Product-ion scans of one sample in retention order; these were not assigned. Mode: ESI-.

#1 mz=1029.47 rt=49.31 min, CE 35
1011.90 (100), 985.31 (98), 1008.31 (85), 899.73 (67), 994.35 (50), 991.36 (36), 962.61 (33), 672.37 (28), 824.34 (28), 891.80 (19), 901.08 (14), 923.46 (13), 942.04 (12), 797.62 (7)

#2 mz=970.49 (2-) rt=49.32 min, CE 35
925.37 (100), 903.49 (67), 841.49 (28), 654.45 (22), 655.49 (20), 840.50 (17), 889.38 (15), 495.28 (14), 839.46 (10), 867.58 (10), 653.47 (10), 825.49 (9), 491.32 (8), 952.56 (8), 934.37 (8), 494.43 (7), 493.27 (7), 940.42 (6), 948.43 (5), 838.52 (5), 939.47 (5), 931.61 (5), 490.14 (5), 913.52 (5), 652.80 (5), 492.39 (4), 907.57 (4), 842.62 (4)

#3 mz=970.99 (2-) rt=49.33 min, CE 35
925.59 (100), 903.46 (75), 904.18 (30), 867.52 (14), 940.61 (10), 889.47 (10), 948.67 (9), 909.61 (8), 825.44 (6), 939.72 (6), 868.13 (5), 841.57 (5), 918.78 (4), 924.98 (3), 840.45 (3), 654.45 (3), 890.19 (3), 842.49 (3), 655.55 (3), 888.75 (2), 656.55 (2), 913.87 (2), 931.56 (2), 952.41 (2), 653.47 (2), 495.38 (1), 881.32 (1), 826.56 (1)

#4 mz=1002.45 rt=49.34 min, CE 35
840.00 (100), 851.46 (48), 970.95 (43), 798.39 (43), 881.47 (43), 984.48 (39), 883.91 (33), 957.70 (25), 882.57 (23), 452.72 (12), 743.23 (7)

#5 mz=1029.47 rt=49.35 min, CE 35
899.84 (100), 1011.30 (55), 551.66 (48), 955.27 (30), 539.23 (26), 901.07 (13), 1007.50 (12)

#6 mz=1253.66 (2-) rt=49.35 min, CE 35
1232.13 (100), 1210.18 (42), 1074.49 (16), 1235.65 (8), 1232.77 (5), 1236.75 (4), 893.56 (3), 1056.64 (2), 1014.64 (2), 894.64 (1), 1104.60 (1)

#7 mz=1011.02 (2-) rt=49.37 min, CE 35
989.20 (100)

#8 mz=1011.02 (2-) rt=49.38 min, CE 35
989.06 (100), 1981.46 (19), 1984.87 (8)

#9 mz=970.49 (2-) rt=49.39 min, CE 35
925.50 (100), 903.54 (95), 840.53 (18), 940.54 (15), 918.27 (14), 654.44 (13), 841.52 (13), 867.61 (12), 839.53 (10), 889.36 (9), 494.33 (9), 655.41 (9), 825.50 (7), 842.58 (7), 495.24 (7), 939.72 (6), 496.30 (5), 490.44 (5), 491.58 (4), 948.33 (4), 653.49 (4), 909.40 (4), 910.36 (4), 934.66 (4), 758.63 (3), 952.08 (3), 493.41 (3), 331.37 (3)

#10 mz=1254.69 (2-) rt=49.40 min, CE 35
1232.14 (100), 1210.17 (40), 1074.53 (14), 1235.60 (3), 1056.69 (2), 1014.54 (2), 1236.63 (2)

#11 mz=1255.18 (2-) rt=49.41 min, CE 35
1232.39 (100), 1210.44 (40), 1074.62 (9), 1056.51 (1), 1014.71 (1)

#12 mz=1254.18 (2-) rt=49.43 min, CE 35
1232.10 (100), 1210.18 (42), 1074.61 (12), 1232.71 (3), 1056.60 (2), 1235.71 (2), 1014.64 (2), 1210.82 (1), 1236.63 (1)

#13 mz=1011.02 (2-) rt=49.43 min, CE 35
989.26 (100)

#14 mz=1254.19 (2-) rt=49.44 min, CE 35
1232.37 (100), 1210.43 (41), 1074.60 (8), 1056.68 (1), 1233.05 (1), 1014.65 (1)

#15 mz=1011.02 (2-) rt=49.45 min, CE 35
989.08 (100)

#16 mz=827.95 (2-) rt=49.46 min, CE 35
813.20 (100), 697.21 (71), 705.62 (68), 712.72 (61), 755.17 (29), 690.65 (20), 682.09 (16), 656.10 (12), 809.99 (10), 1425.74 (8), 698.04 (8), 706.71 (7), 1411.74 (7), 740.19 (7), 1426.73 (6), 657.12 (6), 627.00 (6), 1412.78 (5), 769.58 (4), 804.20 (4), 1395.76 (4), 640.80 (4), 746.37 (3), 1314.78 (3), 641.72 (3), 691.87 (2), 1315.94 (2), 675.37 (2)

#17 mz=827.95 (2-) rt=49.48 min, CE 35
813.19 (100), 697.21 (81), 705.64 (63), 712.52 (44), 682.29 (20), 754.96 (17), 690.65 (17), 713.19 (15), 656.28 (13), 627.19 (13), 755.61 (11), 810.26 (11), 740.20 (9), 698.16 (8), 1425.70 (8), 1411.76 (8), 657.44 (7), 804.64 (6), 703.71 (6), 707.03 (5), 1314.70 (5), 1395.79 (5), 640.87 (5), 770.02 (4), 745.97 (4), 769.41 (4), 1427.00 (4), 1412.88 (3)

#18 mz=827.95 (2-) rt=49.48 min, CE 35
712.73 (100), 705.73 (96), 813.64 (81), 812.98 (79), 697.62 (66), 696.88 (51), 755.68 (32), 690.71 (27), 754.95 (27), 656.30 (16), 810.39 (16), 706.66 (13), 657.33 (11), 769.67 (11), 713.59 (11), 804.31 (10), 627.16 (10), 740.29 (10), 1426.75 (9), 1425.70 (8), 681.82 (8), 1411.77 (7), 1394.65 (7), 682.44 (6), 1395.81 (5), 691.65 (5), 703.86 (5), 1412.76 (5)

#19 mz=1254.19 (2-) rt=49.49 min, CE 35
1232.40 (100), 1210.45 (38), 1074.54 (6)

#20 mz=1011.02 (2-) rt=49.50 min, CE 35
989.23 (100)

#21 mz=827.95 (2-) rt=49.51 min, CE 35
813.30 (100), 697.26 (70), 712.72 (69), 706.19 (46), 705.47 (34), 755.24 (30), 814.12 (24), 698.19 (22), 656.13 (14), 690.82 (14), 682.19 (14), 713.66 (14), 627.32 (9), 810.28 (9), 1411.77 (8), 657.18 (8), 769.72 (8), 804.18 (8), 707.21 (7), 1425.79 (7), 1426.88 (6), 641.73 (6), 756.08 (6), 818.99 (5), 740.75 (5), 691.74 (5), 640.89 (4), 1314.73 (4)

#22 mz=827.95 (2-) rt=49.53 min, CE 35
813.19 (100), 697.18 (69), 705.69 (60), 712.70 (58), 755.20 (25), 810.20 (14), 690.62 (14), 681.93 (13), 656.08 (11), 804.40 (10), 698.09 (9), 769.64 (8), 1411.71 (8), 1425.67 (7), 626.95 (7), 706.75 (6), 682.61 (6), 640.92 (5), 1426.81 (4), 657.21 (4), 1394.62 (4), 1395.73 (4), 746.27 (3), 1314.76 (3), 739.88 (3), 731.22 (3), 703.70 (2), 695.06 (2)

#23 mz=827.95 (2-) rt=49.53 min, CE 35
813.20 (100), 712.71 (98), 697.16 (74), 705.67 (72), 755.70 (20), 698.23 (18), 814.01 (18), 706.69 (17), 754.94 (15), 656.13 (15), 682.13 (12), 810.33 (11), 690.41 (11), 691.18 (10), 1425.77 (7), 1411.69 (7), 1412.70 (7), 769.52 (7), 657.21 (6), 627.02 (6), 1426.96 (5), 740.23 (5), 1395.76 (5), 746.21 (5), 713.60 (5), 641.39 (4), 1413.69 (4), 1314.72 (4)

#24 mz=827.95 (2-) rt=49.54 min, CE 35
813.28 (100), 705.74 (70), 712.74 (69), 697.65 (44), 755.18 (25), 696.91 (23), 814.06 (21), 690.68 (19), 706.60 (13), 682.17 (11), 713.55 (10), 810.29 (7), 656.76 (7), 698.62 (7), 626.98 (7), 1425.87 (7), 804.07 (7), 819.15 (6), 756.04 (6), 769.58 (6), 1411.72 (6), 691.43 (5), 814.71 (5), 656.12 (5), 1395.87 (4), 1412.74 (4), 627.73 (4), 657.66 (4)

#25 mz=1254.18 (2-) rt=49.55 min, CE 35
1232.18 (100), 1210.10 (51), 1235.66 (11), 1060.80 (3), 893.74 (2), 1104.65 (2), 1236.69 (2), 1999.59 (2), 473.18 (2), 1074.75 (2), 1004.57 (1), 1017.71 (1), 1970.05 (1), 1204.45 (1), 1952.77 (1)

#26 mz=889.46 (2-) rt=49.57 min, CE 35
867.73 (100)

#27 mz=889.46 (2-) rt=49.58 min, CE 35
867.52 (100)

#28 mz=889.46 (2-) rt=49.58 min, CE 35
867.88 (100)

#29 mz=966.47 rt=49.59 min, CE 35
652.45 (100), 838.46 (80), 493.36 (46), 837.47 (37), 931.46 (30), 489.38 (27), 909.47 (21), 948.51 (19), 364.22 (12), 860.45 (11), 330.29 (10), 656.38 (9), 653.48 (9), 793.57 (9), 346.23 (7), 326.32 (6), 904.52 (6), 775.42 (5), 475.47 (5), 611.52 (5), 527.34 (4), 502.71 (4), 874.39 (3), 932.45 (3), 609.33 (3), 533.17 (3), 494.31 (3), 365.16 (2)

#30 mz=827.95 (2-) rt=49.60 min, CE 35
813.30 (100), 712.73 (85), 697.25 (77), 705.70 (72), 755.18 (37), 690.76 (19), 814.13 (17), 682.18 (17), 656.18 (16), 697.99 (13), 706.47 (12), 810.18 (11), 713.58 (8), 627.29 (7), 1425.68 (6), 1426.68 (6), 657.15 (6), 740.01 (6), 1411.82 (5), 746.13 (5), 804.11 (5), 769.32 (4), 698.63 (4), 640.93 (4), 1412.72 (4), 770.14 (4), 703.55 (4), 1395.73 (4)

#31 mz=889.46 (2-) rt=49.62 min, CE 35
867.71 (100)

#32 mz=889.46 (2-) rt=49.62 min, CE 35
867.54 (100)

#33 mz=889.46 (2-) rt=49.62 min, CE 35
867.89 (100)

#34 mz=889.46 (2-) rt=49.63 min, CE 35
868.22 (100)

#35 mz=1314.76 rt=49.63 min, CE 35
1284.74 (100), 1296.67 (13), 686.61 (12), 951.61 (7), 912.65 (6), 1080.63 (5), 741.46 (4), 921.62 (4), 711.53 (4), 1092.60 (3), 1048.80 (2), 668.50 (1), 1041.82 (1), 572.49 (1), 685.66 (1), 799.69 (1)

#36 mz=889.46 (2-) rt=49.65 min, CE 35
867.48 (100)

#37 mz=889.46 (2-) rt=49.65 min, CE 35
867.74 (100)

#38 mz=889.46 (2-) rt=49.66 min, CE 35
867.76 (100), 868.54 (12)

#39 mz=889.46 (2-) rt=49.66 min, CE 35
868.23 (100)

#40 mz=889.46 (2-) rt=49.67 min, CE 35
868.73 (100), 868.11 (4), 869.53 (4)

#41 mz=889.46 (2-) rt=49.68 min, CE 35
868.24 (100)

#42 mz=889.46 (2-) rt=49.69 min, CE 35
868.67 (100), 869.55 (3)

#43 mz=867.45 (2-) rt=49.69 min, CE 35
845.87 (100), 846.54 (7), 753.65 (2), 836.82 (2), 725.12 (2), 724.49 (1), 752.99 (1)

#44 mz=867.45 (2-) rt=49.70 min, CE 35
845.65 (100), 724.57 (3), 836.72 (3), 753.18 (3), 846.63 (1)

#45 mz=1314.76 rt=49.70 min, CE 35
1284.72 (100), 686.55 (11), 1296.66 (11), 912.63 (6), 951.52 (5), 1080.75 (4), 711.56 (4), 921.58 (4), 741.47 (3), 1092.63 (2), 1041.81 (2), 1048.74 (2), 572.44 (1), 668.56 (1)

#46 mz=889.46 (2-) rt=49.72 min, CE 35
868.68 (100)

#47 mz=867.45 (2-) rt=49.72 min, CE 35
845.62 (100), 753.11 (4), 836.74 (3), 724.54 (2), 473.29 (1), 846.63 (1), 858.62 (1)

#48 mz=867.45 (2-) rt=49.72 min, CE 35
845.92 (100), 753.35 (3), 724.85 (2), 836.88 (2)

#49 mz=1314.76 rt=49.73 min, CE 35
1284.84 (100), 1296.65 (15), 686.45 (11), 1284.22 (8), 951.58 (7), 1080.58 (6), 912.59 (5), 921.51 (5), 711.55 (4), 741.54 (4), 1092.65 (3), 1048.62 (3), 1041.70 (2), 668.63 (1), 572.44 (1), 1023.61 (1), 895.52 (1), 1064.50 (1)

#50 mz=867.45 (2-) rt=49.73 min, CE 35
845.88 (100), 846.51 (58), 753.42 (5), 847.15 (4), 837.24 (3), 724.85 (3), 754.18 (2), 725.54 (2), 473.25 (1), 358.31 (1), 858.90 (1)

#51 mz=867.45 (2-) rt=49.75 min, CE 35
845.61 (100), 753.01 (3), 836.76 (3), 724.60 (2), 473.31 (1), 846.66 (1)

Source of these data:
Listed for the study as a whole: food metagenome, blank sample
Mass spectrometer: LTQ-FT (Thermo Fisher Scientific)
Sample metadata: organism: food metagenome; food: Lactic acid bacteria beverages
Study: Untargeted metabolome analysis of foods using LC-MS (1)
